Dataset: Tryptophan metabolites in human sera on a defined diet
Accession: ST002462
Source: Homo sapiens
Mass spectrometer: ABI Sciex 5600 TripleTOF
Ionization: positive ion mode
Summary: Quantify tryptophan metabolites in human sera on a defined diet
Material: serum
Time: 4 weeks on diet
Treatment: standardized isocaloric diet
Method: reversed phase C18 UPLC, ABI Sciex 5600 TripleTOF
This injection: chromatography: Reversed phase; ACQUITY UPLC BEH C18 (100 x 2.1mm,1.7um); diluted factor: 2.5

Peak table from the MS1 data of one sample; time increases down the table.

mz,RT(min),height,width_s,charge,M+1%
313.175,18.67,9.1e1,30,-,-
355.328,18.67,9.0e1,21,-,-
283.207,18.67,8.4e1,30,-,-
405.882,18.67,7.9e1,21,-,-
431.399,18.67,7.7e1,14,-,-
406.298,18.67,7.4e1,21,-,-
367.858,18.67,6.6e1,23,-,-
386.386,18.67,5.8e1,23,-,-
476.439,18.67,5.7e1,16,-,-
323.185,18.67,5.5e1,25,-,-
401.806,18.67,5.1e1,44,-,-
123.109,18.71,1.3e2,28,-,-
309.331,18.71,1.1e2,14,-,-
383.336,18.71,1.0e2,12,-,-
406.385,18.71,9.5e1,44,-,-
229.165,18.71,6.3e1,69,-,-
381.324,18.75,6.2e1,23,-,-
237.174,18.75,4.3e1,16,-,-
495.459,18.78,2.1e2,37,-,-
405.379,18.78,1.2e2,25,-,-
313.309,18.78,8.5e1,23,-,-
285.309,18.78,6.5e1,34,-,-
102.136,18.78,3.9e1,28,-,-
119.095,18.78,3.7e1,34,-,-
384.370,18.82,3.8e2,14,-,-
403.823,18.82,3.7e2,16,2,47
319.229,18.82,2.5e2,41,-,-
391.879,18.82,2.3e2,25,-,-
405.834,18.82,2.2e2,9,-,-
399.388,18.82,2.2e2,34,-,-
367.355,18.82,2.1e2,11,-,-
350.333,18.82,2.0e2,14,-,-
265.278,18.82,1.5e2,16,-,-
356.839,18.82,1.5e2,18,-,-
371.142,18.82,1.4e2,46,-,-
338.206,18.82,1.4e2,23,-,-
239.112,18.82,1.4e2,21,-,-
416.830,18.82,1.3e2,14,-,-
395.432,18.82,1.3e2,23,-,-
310.344,18.82,1.3e2,14,-,-
255.258,18.82,1.2e2,28,-,-
264.266,18.82,1.2e2,11,-,-
251.227,18.82,1.2e2,11,-,-
300.176,18.82,1.2e2,23,-,-
391.800,18.82,1.2e2,7,-,-
421.809,18.82,1.1e2,14,-,-
199.114,18.82,1.0e2,48,-,-
363.220,18.82,9.9e1,28,-,-
167.050,18.82,9.1e1,41,-,-
253.168,18.82,8.3e1,14,-,-
365.178,18.82,7.5e1,16,-,-
283.201,18.82,6.6e1,21,-,-
193.139,18.82,6.3e1,34,-,-
426.833,18.82,5.4e1,18,-,-
329.304,18.82,5.1e1,18,-,-
254.239,18.86,1.4e2,9,-,-
383.340,18.86,1.2e2,18,-,-
487.421,18.86,1.1e2,21,-,-
378.364,18.86,1.1e2,12,-,-
436.393,18.86,9.7e1,23,-,-
241.278,18.86,8.5e1,37,-,-
225.205,18.86,8.1e1,12,-,-
138.140,18.86,3.7e1,48,-,-
195.121,18.90,1.7e2,55,-,-
413.826,18.90,1.6e2,25,-,-
437.411,18.90,1.5e2,25,-,-
477.445,18.90,1.1e2,14,-,-
372.363,18.90,1.1e2,14,-,-
297.274,18.90,1.1e2,9,-,-
301.175,18.90,1.0e2,18,-,-
407.394,18.90,9.0e1,21,-,-
431.405,18.90,8.1e1,21,-,-
395.373,18.90,8.1e1,18,-,-
496.393,18.90,7.9e1,23,-,-
161.147,18.90,6.0e1,34,-,-
445.368,18.90,5.9e1,23,-,-
355.149,18.90,5.7e1,14,-,-
185.131,18.90,5.5e1,14,-,-
279.299,18.90,4.2e1,11,-,-
345.248,18.94,1.2e2,30,-,-
473.404,18.94,1.1e2,16,-,-
54.036,18.94,7.7e1,16,-,-
350.290,18.94,5.0e1,23,-,-
372.405,18.94,3.6e1,18,-,-
57.056,18.94,3.5e1,30,-,-
338.376,18.98,1.2e2,21,-,-
442.353,18.98,1.1e2,25,-,-
447.437,18.98,8.1e1,14,-,-
67.033,19.01,4.5e2,32,-,-
55.045,19.01,2.4e2,28,-,-
423.322,19.01,5.7e1,18,-,-
299.289,19.01,5.5e1,30,-,-
339.223,19.01,4.5e1,30,-,-
357.342,19.05,6.5e2,30,2,69
221.198,19.05,6.1e2,9,-,-
424.828,19.05,5.6e2,11,2,66
404.834,19.05,5.0e2,14,2,37
319.230,19.05,4.9e2,23,-,-
244.215,19.05,4.5e2,21,-,-
362.344,19.05,4.0e2,14,-,-
